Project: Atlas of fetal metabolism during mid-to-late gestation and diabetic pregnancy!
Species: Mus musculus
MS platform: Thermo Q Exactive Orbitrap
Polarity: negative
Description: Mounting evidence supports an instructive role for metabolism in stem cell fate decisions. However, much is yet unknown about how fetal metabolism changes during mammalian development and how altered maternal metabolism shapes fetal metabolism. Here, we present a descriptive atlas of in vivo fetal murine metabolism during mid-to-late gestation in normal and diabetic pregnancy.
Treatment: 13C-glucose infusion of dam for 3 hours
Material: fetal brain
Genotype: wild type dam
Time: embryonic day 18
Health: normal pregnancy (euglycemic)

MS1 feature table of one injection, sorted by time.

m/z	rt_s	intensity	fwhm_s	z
106.039	1448	3.3e4	25	-
374.041	1452	1.5e4	119	-
279.231	1452	1.1e4	72	-
379.906	1452	1.0e4	147	-
294.177	1452	9.5e3	234	-
380.903	1456	2.2e4	130	-
184.989	1456	2.1e4	51	-
309.169	1456	9.7e3	80	-
288.120	1456	9.3e3	54	-
258.919	1459	9.2e4	193	-
182.936	1459	8.9e4	36	-
239.110	1459	1.1e4	225	-
100.021	1459	1.1e4	407	-
182.987	1463	8.7e4	65	-
257.923	1463	2.3e4	196	-
94.968	1463	1.9e4	167	-
259.919	1463	1.6e4	211	-
402.884	1463	1.1e4	98	-
164.982	1467	3.6e4	147	-
79.955	1467	2.4e4	40	-
184.950	1467	2.2e4	69	-
440.869	1470	1.4e4	133	-
241.963	1477	1.3e4	176	-
242.959	1481	2.4e4	143	-
302.926	1481	1.8e4	144	-
461.157	1481	1.0e4	62	-
301.929	1485	1.2e4	129	-
324.908	1485	9.9e3	111	-
185.026	1485	9.6e3	32	-
227.163	1488	9.3e3	193	-
99.006	1492	1.0e4	161	-
257.238	1492	9.9e3	68	-
182.970	1495	6.0e4	428	-
166.075	1495	2.4e4	101	-
169.085	1495	1.7e4	153	-
184.986	1499	2.9e4	142	-
183.027	1499	2.0e4	36	-
179.987	1499	9.7e3	90	-
182.943	1503	2.0e4	39	-
83.023	1503	1.3e4	43	-
106.039	1510	5.8e4	14	-
184.936	1510	3.6e4	21	-
200.949	1510	9.8e3	211	-
166.028	1513	2.4e4	32	-
239.128	1513	1.2e4	181	-
169.085	1517	1.6e4	39	-
184.936	1524	3.5e4	49	-
182.896	1531	2.6e4	47	-
167.052	1531	1.9e4	83	-
182.937	1535	7.9e4	35	-
166.038	1535	1.2e4	82	-
94.969	1535	1.2e4	35	-
182.946	1538	2.6e4	32	-
166.064	1538	2.2e4	241	-
182.954	1556	7.2e4	206	-
169.085	1556	1.9e4	95	-
182.942	1567	1.9e4	95	-
182.997	1570	1.4e4	25	-
172.060	1570	9.5e3	174	-
106.039	1574	7.1e4	18	-
91.029	1574	1.1e4	113	-
97.039	1574	9.8e3	89	-
94.991	1577	2.5e4	74	-
166.074	1577	2.3e4	49	-
184.936	1581	3.0e4	60	-
167.052	1584	2.3e4	53	-
184.985	1588	2.6e4	63	-
116.927	1595	4.0e4	18	-
141.017	1595	9.2e3	78	-
167.052	1598	1.9e4	17	-
184.968	1598	1.7e4	28	-
182.929	1605	3.8e4	67	-
182.937	1609	8.6e4	42	-
166.038	1609	1.3e4	21	-
166.068	1612	9.9e3	17	-
184.977	1612	9.2e3	17	-
182.954	1619	6.7e4	223	-
182.929	1619	3.3e4	69	-
167.052	1630	2.1e4	32	-
183.028	1637	2.2e4	42	-
182.974	1640	2.7e4	80	-
167.052	1647	2.1e4	17	-
166.045	1650	2.6e4	262	-
182.934	1654	9.0e4	41	-
184.931	1654	2.9e4	91	-
166.028	1654	2.9e4	31	-
166.064	1654	2.2e4	69	-
182.937	1664	7.1e4	21	-
